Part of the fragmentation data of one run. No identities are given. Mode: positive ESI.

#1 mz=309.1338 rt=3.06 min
```
98.9788(12),
99.0799(11),
110.9694(11),
124.0819(11),
135.0786(18),
195.0777(10),
233.0662(11),
235.0836(11),
245.0913(21),
250.0939(12),
287.1300(11),
291.1011(38),
307.1492(66),
309.1329(100)
```

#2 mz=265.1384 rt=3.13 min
```
149.0873(4),
154.0643(5),
185.1218(4),
189.1282(4),
190.0614(4),
197.1296(5),
207.0574(5),
209.1179(7),
213.1306(4),
231.1028(5),
249.1176(4),
249.1492(17),
263.1151(5),
265.1415(100)
```

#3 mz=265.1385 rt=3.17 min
```
105.0693(10),
107.0958(13),
113.0605(11),
123.0484(12),
141.0905(12),
149.1431(11),
161.0733(13),
189.1317(15),
190.0557(11),
191.1186(14),
229.1764(11),
248.1332(13),
249.1456(11),
265.1424(100)
```

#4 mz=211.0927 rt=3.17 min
```
103.0601(61),
105.0305(61),
131.0817(64),
135.1137(89),
147.1145(100),
149.0337(94),
150.0614(58),
153.0894(81),
154.0519(81),
162.0047(78),
169.1228(78),
170.1135(67),
191.0702(69),
195.0826(69)
```

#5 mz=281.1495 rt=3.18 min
```
91.0492(61),
107.0502(51),
113.0627(49),
114.0643(46),
115.0554(51),
157.9019(47),
164.0669(51),
192.1370(59),
207.0286(53),
208.0442(53),
259.0963(68),
259.1316(66),
263.1478(73),
268.0962(100)
```

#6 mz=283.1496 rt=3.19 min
```
139.0471(14),
157.0873(20),
171.1073(14),
173.9848(14),
184.1072(14),
188.0461(14),
205.0963(16),
209.0942(16),
232.1073(15),
247.1306(19),
257.1033(15),
265.1471(17),
274.0881(15),
283.1502(100)
```

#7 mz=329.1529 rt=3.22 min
```
107.0545(22),
121.0310(17),
127.0793(19),
170.9951(18),
237.1524(22),
238.8760(19),
243.1176(20),
245.1307(21),
277.1062(25),
277.1858(18),
287.1374(18),
311.0941(22),
313.1981(18),
329.1577(100)
```

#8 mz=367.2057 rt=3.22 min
```
121.0660(10),
156.1401(10),
179.0673(11),
181.0876(10),
183.1085(12),
225.1065(10),
249.1411(10),
250.1417(15),
297.0997(13),
331.1150(15),
361.6935(13),
365.1389(13),
365.1876(30),
367.2090(100)
```

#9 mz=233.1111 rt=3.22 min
```
110.0631(48),
183.0277(100),
193.0656(61),
194.0713(42),
215.1236(85),
217.0968(48),
225.0468(97),
229.0528(73)
```

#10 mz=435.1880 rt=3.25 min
```
107.0493(20),
121.0396(27),
126.0910(19),
138.9952(28),
139.0495(40),
145.0539(20),
167.0700(41),
181.9782(17),
223.0931(26),
229.0917(17),
233.0777(18),
417.1480(26),
433.1700(21),
435.1888(100)
```

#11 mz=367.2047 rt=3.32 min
```
123.1191(12),
125.0624(10),
183.0924(12),
232.1526(13),
237.0697(12),
245.1458(14),
246.1589(11),
251.1245(12),
256.1428(12),
291.1212(11),
349.1998(24),
357.1066(12),
365.1934(19),
367.2084(100)
```

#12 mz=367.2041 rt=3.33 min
```
99.0444(11),
125.0958(12),
142.0738(11),
183.1076(12),
222.0781(10),
231.1311(9),
231.9887(10),
251.1239(24),
261.1776(11),
338.1055(11),
348.1075(10),
349.2058(30),
365.1931(20),
367.2080(100)
```

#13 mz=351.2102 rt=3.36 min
```
107.0814(6),
140.1412(6),
143.1131(8),
176.1031(5),
183.1020(6),
184.1908(7),
185.1299(6),
190.0915(7),
252.1237(5),
271.1615(6),
312.7262(7),
333.2041(14),
349.2029(8),
351.2149(100)
```

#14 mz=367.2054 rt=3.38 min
```
125.0893(6),
201.0806(6),
251.1266(31),
252.1233(7),
265.1355(6),
291.1692(7),
293.1362(12),
294.1485(5),
309.1671(20),
333.2096(5),
349.1969(10),
365.1368(7),
365.1992(14),
367.2084(100)
```

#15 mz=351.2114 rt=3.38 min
```
116.0703(9),
123.1192(8),
151.0267(7),
231.0587(7),
233.1522(8),
235.0969(7),
251.0657(9),
255.1369(7),
264.2508(6),
293.1316(6),
314.1402(7),
349.1692(8),
349.2025(8),
351.2135(100)
```

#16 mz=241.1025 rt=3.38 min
```
135.0791(11),
143.1060(15),
155.0671(16),
167.0728(11),
173.9901(12),
199.1143(15),
205.1249(13),
207.1321(11),
213.1103(12),
217.0589(28),
223.1672(11),
224.1756(10),
225.1516(10),
241.1046(100)
```

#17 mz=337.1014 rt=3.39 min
```
99.0327(37),
134.0349(35),
137.0956(43),
143.0870(40),
159.0703(34),
160.1320(37),
181.0396(45),
227.0682(42),
235.0869(40),
303.1305(37),
320.1942(54),
326.1103(43),
335.1847(82),
337.1023(100)
```

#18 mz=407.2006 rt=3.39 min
```
188.0489(19),
193.0972(24),
209.0884(20),
217.1030(20),
235.1390(25),
242.1221(29),
259.0741(25),
260.0655(21),
276.0832(24),
285.0728(22),
305.1657(20),
390.2795(22),
405.1920(29),
407.2047(100)
```

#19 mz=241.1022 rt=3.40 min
```
81.0680(9),
93.0631(9),
125.1003(11),
137.0605(11),
151.0756(16),
161.0935(11),
174.0925(18),
176.9604(13),
178.1253(9),
190.0833(16),
207.1175(10),
215.0215(12),
223.1003(14),
241.1060(100)
```

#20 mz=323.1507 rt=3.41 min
```
127.0749(64),
133.1050(40),
141.0952(44),
188.0870(46),
189.0496(36),
220.0559(38),
225.0678(36),
233.1095(34),
255.0858(39),
274.0385(36),
305.1830(38),
308.0897(100),
310.0589(38),
316.1091(35)
```

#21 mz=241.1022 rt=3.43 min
```
123.0283(14),
123.1299(10),
139.1126(7),
141.1257(9),
154.1233(7),
198.1483(10),
205.1101(13),
218.0777(8),
225.1092(7),
225.1451(7),
235.0621(10),
238.1590(7),
238.9495(8),
241.1047(100)
```

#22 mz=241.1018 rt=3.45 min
```
108.0913(11),
140.1457(16),
151.1488(11),
167.1085(13),
177.0475(10),
180.9240(9),
183.1372(14),
184.1473(15),
194.1544(19),
199.0633(11),
220.1028(14),
221.9325(9),
224.9420(9),
241.1037(100)
```

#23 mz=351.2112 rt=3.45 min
```
97.1018(13),
133.0910(16),
163.0123(14),
203.1242(16),
204.9504(14),
240.0776(16),
277.1578(26),
327.1981(14),
333.1436(33),
334.1528(19),
335.1200(15),
349.1566(18),
349.2041(20),
351.2126(100)
```

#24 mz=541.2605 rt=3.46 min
```
129.1054(39),
166.0853(70),
201.1564(33),
223.0970(40),
227.1256(33),
229.1152(50),
308.1292(36),
313.1553(100),
314.1489(76),
323.1458(34),
376.1851(94),
475.5529(38),
539.2891(34),
541.2590(70)
```

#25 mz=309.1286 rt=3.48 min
```
135.0813(18),
156.0653(13),
165.0914(10),
227.0560(13),
233.1551(16),
240.1582(13),
241.0898(14),
243.1053(14),
245.1371(12),
249.1985(12),
281.1155(14),
291.2183(20),
302.1499(15),
309.1312(100)
```

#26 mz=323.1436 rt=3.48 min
```
153.0672(12),
178.0642(15),
179.1074(21),
209.1286(14),
218.9996(12),
263.1606(13),
281.1322(14),
283.0052(13),
305.1505(15),
309.0949(13),
309.1173(16),
321.1355(15),
321.1674(17),
323.1474(100)
```

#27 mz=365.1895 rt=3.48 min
```
125.1092(23),
165.0556(16),
168.0756(16),
197.0737(13),
250.1261(15),
274.1375(13),
295.2183(13),
331.1441(15),
331.1759(13),
346.1578(16),
348.1615(14),
349.1943(16),
351.0734(14),
365.1939(100)
```

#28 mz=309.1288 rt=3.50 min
```
97.0646(14),
111.0788(16),
175.0871(15),
200.1186(12),
209.0681(12),
225.1156(14),
232.0677(17),
239.0977(13),
250.1503(15),
250.1749(38),
277.1395(14),
300.1419(15),
307.1906(13),
309.1312(100)
```

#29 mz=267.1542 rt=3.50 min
```
84.9910(72),
99.0485(57),
111.0431(57),
113.0605(80),
152.0685(61),
166.0857(59),
171.1020(63),
182.0134(76),
187.0423(74),
224.0561(59),
230.9314(72),
235.1418(100),
237.1525(61),
255.1080(72)
```

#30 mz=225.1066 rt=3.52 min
```
127.0695(28),
131.0884(17),
169.0890(27),
171.0888(30),
176.0395(23),
184.0879(26),
189.1288(18),
193.0931(21),
204.0449(19),
207.1402(21),
209.1169(20),
209.1530(23),
222.0809(20),
225.1070(100)
```

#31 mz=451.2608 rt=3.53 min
```
123.0417(33),
209.1226(37),
215.0622(32),
225.1064(55),
249.1482(40),
311.1080(37),
314.1361(35),
332.1483(33),
347.2233(32),
361.1330(48),
399.2049(35),
435.2636(34),
449.2548(100),
449.6631(32)
```

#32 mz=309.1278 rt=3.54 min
```
105.0263(13),
149.0628(14),
155.1065(13),
159.0776(13),
176.1505(13),
179.1019(13),
199.1505(13),
218.1484(13),
237.0695(13),
248.1895(13),
289.1350(15),
293.0851(20),
307.1523(27),
309.1301(100)
```

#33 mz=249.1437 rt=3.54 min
```
111.0283(7),
158.8139(7),
173.0951(7),
177.0793(6),
189.1013(8),
203.0277(8),
221.0730(9),
228.0981(7),
229.0857(8),
231.1082(15),
231.1430(7),
233.1182(12),
247.0873(7),
249.1452(100)
```

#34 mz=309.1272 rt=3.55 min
```
93.0725(10),
109.0624(11),
111.0807(9),
164.0718(10),
184.9996(10),
198.0502(10),
230.1268(10),
247.0881(9),
265.1023(17),
275.1998(14),
286.0717(9),
289.0266(12),
299.1418(13),
309.1300(100)
```

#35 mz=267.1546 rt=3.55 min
```
95.0503(10),
111.1164(14),
121.0999(10),
127.0769(18),
140.8278(10),
147.1191(13),
157.0670(11),
181.0875(11),
215.0942(15),
248.1109(11),
251.1251(10),
255.0854(11),
265.1033(12),
267.1541(100)
```

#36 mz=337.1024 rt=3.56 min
```
129.0895(11),
175.0755(19),
198.1287(13),
200.0986(12),
213.1214(11),
214.9424(14),
224.1154(12),
230.0905(14),
235.0866(12),
265.1380(13),
276.1487(14),
305.1303(12),
335.1813(27),
337.1032(100)
```

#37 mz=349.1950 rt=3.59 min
```
107.0831(10),
131.0836(10),
139.0748(11),
143.0698(10),
176.1131(10),
211.0562(10),
221.0756(11),
242.0097(10),
251.1181(10),
263.1019(11),
276.2179(9),
301.0665(12),
311.1812(12),
349.1974(100)
```

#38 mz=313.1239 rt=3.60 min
```
93.0705(16),
100.1293(21),
125.0955(15),
137.0997(16),
149.0597(18),
163.1028(16),
205.0813(16),
236.1194(21),
254.0873(15),
286.1454(19),
293.2055(26),
302.1559(18),
311.1085(23),
313.1245(100)
```

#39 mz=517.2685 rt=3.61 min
```
171.1006(24),
207.0510(23),
222.0794(29),
243.1294(35),
274.1564(43),
347.1023(25),
365.1741(24),
472.2531(26),
497.8918(24),
501.1788(27),
503.2206(26),
515.1991(26),
515.2438(35),
517.2737(100)
```

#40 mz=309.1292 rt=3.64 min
```
84.9617(13),
93.0632(13),
103.0785(12),
121.0992(12),
132.0916(12),
139.1116(14),
152.0663(12),
169.0920(14),
171.1196(12),
249.2014(17),
291.1898(12),
292.2051(18),
293.1625(14),
309.1321(100)
```

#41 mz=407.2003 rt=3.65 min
```
133.1029(14),
152.0565(12),
239.0673(11),
243.1274(12),
251.0912(12),
251.1251(57),
329.1942(12),
345.1474(13),
357.1637(12),
371.1749(12),
389.1936(17),
405.1909(13),
405.2248(17),
407.2033(100)
```

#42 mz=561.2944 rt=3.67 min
```
164.8485(9),
165.0915(9),
204.0310(11),
247.1305(12),
249.1100(24),
249.1433(17),
261.1297(15),
271.0785(10),
319.2220(9),
337.0373(10),
337.1078(23),
382.1663(9),
394.6981(9),
561.3015(100)
```

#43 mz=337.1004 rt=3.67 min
```
121.0289(9),
143.1060(10),
161.0935(9),
178.1280(10),
222.0842(10),
303.1962(12),
307.1378(12),
309.2354(11),
323.1264(11),
328.0926(9),
331.1732(11),
335.1352(10),
335.1798(16),
337.1051(100)
```

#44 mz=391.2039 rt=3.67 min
```
197.0010(25),
203.0879(23),
203.1472(22),
268.1008(22),
285.0693(21),
286.0857(20),
329.0745(35),
370.0932(24),
371.2051(47),
372.0843(21),
374.1962(20),
389.1913(24),
389.2567(43),
391.2070(100)
```

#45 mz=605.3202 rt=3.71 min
```
132.1027(6),
287.1490(5),
289.1430(5),
305.1590(10),
337.2379(6),
351.2155(7),
363.1756(7),
377.1716(7),
397.2178(5),
447.2638(10),
467.0877(5),
473.2520(7),
505.9501(5),
605.3250(100)
```

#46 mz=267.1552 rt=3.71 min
```
105.0304(18),
121.0681(11),
132.0889(15),
163.0683(13),
163.0861(13),
171.1044(12),
193.1263(11),
200.1071(11),
235.1293(13),
247.1050(13),
248.0858(11),
251.1788(16),
252.1645(12),
267.1565(100)
```

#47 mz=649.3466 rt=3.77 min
```
141.0998(17),
183.1516(30),
224.1752(19),
233.1604(20),
234.1633(17),
254.0878(17),
298.1508(18),
335.1851(22),
365.1476(17),
459.6589(22),
517.2925(19),
623.6263(24),
647.3740(36),
649.3512(100)
```

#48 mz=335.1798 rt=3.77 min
```
84.0699(12),
137.0954(15),
161.0580(18),
188.0622(18),
214.1287(13),
237.1032(16),
253.9514(15),
256.1108(16),
275.1603(17),
295.1530(13),
316.0982(12),
327.1731(14),
333.1363(13),
335.1821(100)
```

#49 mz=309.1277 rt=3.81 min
```
95.0757(8),
107.0835(8),
115.0726(9),
155.1066(8),
155.1134(8),
193.1591(23),
211.1683(22),
228.1196(11),
230.0547(9),
241.1191(9),
255.0542(8),
266.0440(8),
293.2145(15),
309.1305(100)
```

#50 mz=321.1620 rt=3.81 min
```
99.0862(76),
100.1296(86),
139.0495(71),
139.1012(71),
151.0952(69),
151.1173(76),
215.1735(69),
223.0826(71),
255.1019(83),
270.0085(67),
279.2023(91),
287.0533(95),
311.6743(74),
319.1488(100)
```

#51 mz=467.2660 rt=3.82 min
```
139.0542(55),
149.0047(37),
190.1136(33),
215.1443(34),
234.1201(33),
245.1092(33),
255.1201(33),
256.0952(35),
274.0486(40),
373.1608(34),
407.1509(33),
449.2605(40),
450.2510(36),
465.2502(100)
```

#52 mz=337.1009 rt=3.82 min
```
86.0998(19),
101.0604(21),
151.1001(21),
166.0781(20),
182.0834(22),
199.1564(21),
221.1178(17),
233.8947(22),
260.8947(18),
289.1084(21),
317.1476(18),
321.1642(22),
335.1353(21),
335.1831(100)
```

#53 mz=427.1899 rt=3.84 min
```
93.0669(88),
175.0977(82),
177.0770(90),
189.1099(78),
205.0918(90),
237.0882(78),
244.1031(90),
257.1256(98),
281.1270(78),
297.1960(80),
298.1581(80),
325.1809(82),
393.2712(80),
425.2620(100)
```

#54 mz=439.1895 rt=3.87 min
```
88.0359(27),
213.1254(27),
221.1589(20),
225.1071(29),
235.1293(21),
368.1375(22),
378.7125(25),
379.2320(21),
399.1053(22),
417.1889(20),
418.2105(20),
423.2429(20),
437.2885(100),
439.1929(56)
```

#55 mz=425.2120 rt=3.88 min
```
181.0864(15),
209.0779(24),
221.0748(15),
225.0646(14),
225.1084(25),
248.0859(15),
280.1344(17),
293.1856(15),
367.2021(16),
379.1507(15),
385.1186(17),
408.3084(16),
423.2221(22),
425.2159(100)
```

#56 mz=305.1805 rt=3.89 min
```
113.0575(39),
151.0632(18),
199.1308(22),
245.1519(100),
246.1617(24),
261.0648(21),
263.1347(18),
274.0613(25),
276.1224(18),
283.1590(22),
286.2100(18),
287.1676(22),
291.1058(18),
296.1426(24)
```

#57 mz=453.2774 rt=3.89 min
```
109.9690(24),
141.0170(28),
206.0840(23),
229.0044(24),
249.1428(29),
251.1283(35),
251.1619(100),
261.0519(24),
267.1231(24),
308.1259(23),
355.1032(23),
355.6589(24),
385.1850(28),
451.2633(72)
```

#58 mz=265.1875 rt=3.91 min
```
95.0872(38),
99.0543(34),
109.0542(32),
110.0931(47),
157.0721(43),
162.1339(32),
187.1465(100),
205.1561(51),
218.1543(34),
219.0494(35),
222.1492(35),
223.1864(57),
249.1441(35),
259.0736(33)
```

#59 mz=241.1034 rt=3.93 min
```
109.0665(13),
126.0664(16),
145.0514(17),
152.0609(15),
154.9799(8),
161.1260(12),
163.0770(12),
164.0780(13),
195.1378(10),
219.0668(9),
222.1252(12),
223.0433(9),
237.0201(11),
241.1061(100)
```

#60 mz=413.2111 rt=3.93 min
```
93.0686(12),
102.0857(13),
164.0691(13),
183.1244(14),
183.1432(15),
210.0854(13),
230.1055(14),
239.1434(16),
261.0857(12),
323.2115(12),
367.2131(14),
386.1701(15),
394.1435(14),
413.2133(100)
```

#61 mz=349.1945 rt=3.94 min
```
181.1329(33),
183.1028(35),
199.0716(27),
215.1437(30),
223.1504(28),
243.0613(25),
249.1407(30),
261.1450(27),
267.1176(33),
286.1423(26),
297.1404(26),
313.0919(24),
315.1107(24),
349.1959(100)
```

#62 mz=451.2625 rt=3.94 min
```
127.0678(18),
171.1121(17),
210.1103(17),
233.0846(21),
244.1678(17),
249.1061(19),
267.1553(22),
281.1115(31),
361.1856(18),
393.2623(19),
417.2373(18),
433.2479(29),
449.2471(66),
451.2661(100)
```

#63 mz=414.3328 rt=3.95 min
```
85.0625(7),
156.1101(8),
159.1253(10),
171.0888(8),
187.1402(9),
195.1018(7),
197.0566(8),
225.0735(9),
227.0557(8),
277.1591(9),
357.1400(7),
411.1421(8),
412.4595(9),
414.3370(100)
```

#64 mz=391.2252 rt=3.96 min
```
111.0807(62),
120.0797(67),
133.0933(65),
151.1023(60),
181.0848(60),
197.0594(65),
233.0728(67),
281.1102(60),
297.1921(69),
347.2921(90),
354.0194(67),
371.1627(69),
371.2084(65),
389.1975(100)
```

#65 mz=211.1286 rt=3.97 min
```
97.0625(9),
105.0331(19),
140.9885(12),
149.0587(25),
153.0891(9),
153.8020(11),
165.1551(10),
169.0836(12),
175.1444(11),
176.9971(9),
181.0606(9),
188.1084(9),
193.1745(10),
211.1296(100)
```

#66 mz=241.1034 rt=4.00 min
```
93.0685(12),
95.0841(14),
130.0664(14),
149.0989(19),
163.0707(18),
163.0884(25),
164.0796(34),
165.0867(12),
166.0775(15),
191.0696(13),
198.0836(16),
203.0983(12),
236.9065(13),
241.1030(100)
```

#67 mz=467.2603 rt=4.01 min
```
139.0470(17),
139.1147(18),
203.0756(20),
215.0209(19),
251.1290(36),
261.1063(35),
291.1494(20),
331.1974(17),
333.0811(20),
369.1731(19),
415.2339(17),
417.1068(18),
465.2364(40),
467.2643(100)
```

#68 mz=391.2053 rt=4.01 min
```
151.1192(14),
167.0336(14),
182.0828(14),
231.1426(18),
241.0997(16),
245.1270(16),
251.1121(22),
317.1429(17),
332.0933(15),
354.0713(14),
355.1813(16),
363.2167(15),
371.2092(15),
391.2071(100)
```

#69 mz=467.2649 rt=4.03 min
```
101.0634(22),
211.1351(33),
225.1099(21),
227.1252(23),
237.1221(26),
251.1264(78),
261.1122(55),
393.2043(23),
407.1833(22),
420.7158(23),
431.2594(25),
449.2645(24),
465.2530(67),
467.2709(100)
```

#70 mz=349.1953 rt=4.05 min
```
101.0547(7),
125.0450(7),
137.0913(6),
138.0630(6),
153.1121(8),
182.0759(9),
197.1134(7),
209.1005(7),
265.0614(11),
321.0830(9),
331.2010(8),
333.1632(7),
340.1201(7),
349.1994(100)
```

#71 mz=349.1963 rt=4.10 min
```
133.1048(38),
138.1326(29),
161.1337(32),
175.0737(60),
217.1025(30),
229.0857(29),
233.1091(35),
245.0643(27),
249.1503(27),
269.1056(33),
291.1552(35),
302.1045(27),
341.6776(31),
349.1983(100)
```

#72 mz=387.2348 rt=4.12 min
```
97.1005(28),
99.0405(25),
101.0583(24),
113.0583(25),
152.0489(23),
181.1225(24),
189.1098(58),
219.1085(31),
222.0989(27),
228.1134(29),
299.1628(25),
306.1995(25),
351.2115(38),
387.2377(100)
```

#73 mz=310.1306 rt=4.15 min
```
97.0979(38),
99.0801(38),
159.1128(44),
165.0887(36),
171.1227(39),
177.1245(48),
179.1179(41),
209.1572(52),
235.0928(39),
237.0787(41),
251.1505(36),
277.2156(38),
307.0921(38),
310.1290(100)
```

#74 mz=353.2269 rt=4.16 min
```
121.1011(7),
160.0638(6),
212.0821(7),
261.0938(6),
268.2049(6),
269.1025(6),
273.1786(7),
278.2145(6),
292.1125(6),
301.1086(8),
325.1303(6),
336.9931(7),
351.2124(9),
353.2298(100)
```

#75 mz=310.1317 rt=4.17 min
```
85.0644(55),
93.1283(58),
99.0436(61),
109.1041(52),
110.1007(50),
111.0787(50),
131.0793(55),
181.0152(58),
211.1637(48),
229.1733(100),
249.1473(79),
291.2013(52),
308.1575(61),
310.1316(87)
```

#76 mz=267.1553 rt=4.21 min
```
99.0563(16),
124.1110(16),
130.0576(19),
137.1000(17),
145.1092(21),
161.1364(11),
163.1193(11),
169.0890(13),
205.1588(11),
209.1111(15),
211.0653(12),
231.1613(15),
239.1130(15),
267.1574(100)
```

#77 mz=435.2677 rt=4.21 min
```
191.1775(12),
202.0727(12),
204.1474(13),
227.0768(12),
277.1095(13),
324.2209(18),
326.1473(14),
366.0659(12),
398.2228(13),
417.2580(14),
418.7403(19),
433.2115(22),
433.2556(17),
435.2721(100)
```

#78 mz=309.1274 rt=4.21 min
```
123.0881(14),
157.0970(17),
161.0757(15),
167.1421(14),
175.1186(15),
177.0742(16),
182.0751(13),
223.0674(15),
227.1638(17),
244.0873(18),
256.0917(15),
276.0563(15),
289.1825(14),
309.1293(100)
```

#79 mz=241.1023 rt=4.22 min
```
119.0433(4),
133.0199(18),
153.1213(8),
159.1228(7),
165.0811(6),
190.1078(4),
205.1930(9),
216.0885(8),
217.0351(8),
219.0583(7),
223.0376(10),
223.1388(5),
225.0019(5),
241.1042(100)
```

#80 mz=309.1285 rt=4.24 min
```
101.0804(10),
109.1042(10),
117.0916(10),
123.0772(12),
123.1214(12),
143.0703(10),
183.1410(12),
187.0669(11),
221.1355(11),
251.1319(10),
254.1453(10),
299.1493(14),
307.1438(14),
309.1307(100)
```

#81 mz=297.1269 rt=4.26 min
```
95.0464(9),
137.0930(9),
149.0944(10),
161.1338(9),
174.0318(10),
193.0903(11),
211.1723(9),
237.1522(10),
239.1314(11),
241.0383(11),
252.1519(9),
281.0250(11),
295.1872(11),
297.1297(100)
```

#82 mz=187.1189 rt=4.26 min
```
125.0957(27),
133.1003(15),
141.1282(25),
143.1058(26),
154.0171(26),
169.0812(18),
169.1253(25),
173.1161(20),
187.1189(100)
```

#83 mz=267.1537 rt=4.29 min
```
105.0304(21),
117.0634(24),
129.0534(23),
153.1213(23),
169.1045(19),
179.0353(24),
222.1552(24),
225.1692(21),
227.1338(24),
233.0576(22),
247.1240(34),
248.0452(23),
250.2141(24),
267.1561(100)
```

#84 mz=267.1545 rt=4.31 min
```
107.0854(20),
119.1019(20),
145.0492(24),
160.9897(17),
175.0790(25),
176.0818(18),
184.0907(22),
195.0838(20),
208.0699(21),
212.9093(14),
249.1580(15),
257.1061(16),
259.1249(21),
267.1556(100)
```

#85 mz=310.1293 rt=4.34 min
```
93.0706(88),
97.0978(97),
125.0934(81),
127.0993(88),
143.0676(100),
164.0794(78),
203.0191(81),
208.0784(78),
213.1272(100),
263.0795(75),
273.1668(100),
275.2063(75),
291.1946(100),
310.1268(81)
```

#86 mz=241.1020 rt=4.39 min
```
107.0835(16),
127.0570(18),
134.9773(23),
141.1261(18),
149.0971(22),
153.1093(26),
155.9885(18),
177.0877(18),
181.1603(10),
185.0515(25),
201.0411(18),
231.1223(22),
239.1812(15),
241.1027(100)
```

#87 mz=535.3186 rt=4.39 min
```
217.0649(26),
223.0618(31),
241.1007(26),
292.1650(34),
347.0999(26),
368.2072(29),
453.2692(25),
475.2675(24),
519.3219(26),
522.1513(24),
523.7498(27),
533.2588(34),
533.3040(50),
535.3184(100)
```

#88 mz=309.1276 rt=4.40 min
```
141.0883(64),
171.1178(69),
175.1189(92),
181.1254(74),
200.1019(92),
211.1351(64),
233.1583(100),
263.1869(72),
281.1591(85),
289.1424(80),
291.1974(69),
293.1146(69),
293.1746(64),
307.1438(85)
```

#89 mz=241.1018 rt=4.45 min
```
117.0893(16),
125.0423(19),
133.0520(16),
157.0146(16),
157.0995(11),
163.0760(13),
183.0842(12),
188.0950(15),
192.0816(16),
206.9855(15),
209.1543(8),
216.9265(10),
223.1295(9),
241.1027(100)
```

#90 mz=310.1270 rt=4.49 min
```
85.0681(85),
99.0802(100),
100.0120(77),
116.0080(77),
131.9999(85),
147.0782(95),
166.0960(74),
166.9556(79),
167.1062(100),
193.1581(90),
212.1692(97),
291.1707(85),
291.1978(92),
293.2111(90)
```

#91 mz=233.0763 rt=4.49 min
```
140.0634(18),
147.0879(14),
151.0903(11),
175.0344(11),
186.0468(16),
197.1547(13),
198.0393(14),
200.0313(12),
200.0876(14),
203.0876(10),
203.1273(10),
216.1648(14),
233.0800(100)
```

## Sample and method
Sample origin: Homo sapiens
Acquired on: maXis
Clinical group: healthy
Time: Week 4
Method: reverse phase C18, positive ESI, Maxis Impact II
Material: skin swab, chest
Project: Lululemon clothes study
Repository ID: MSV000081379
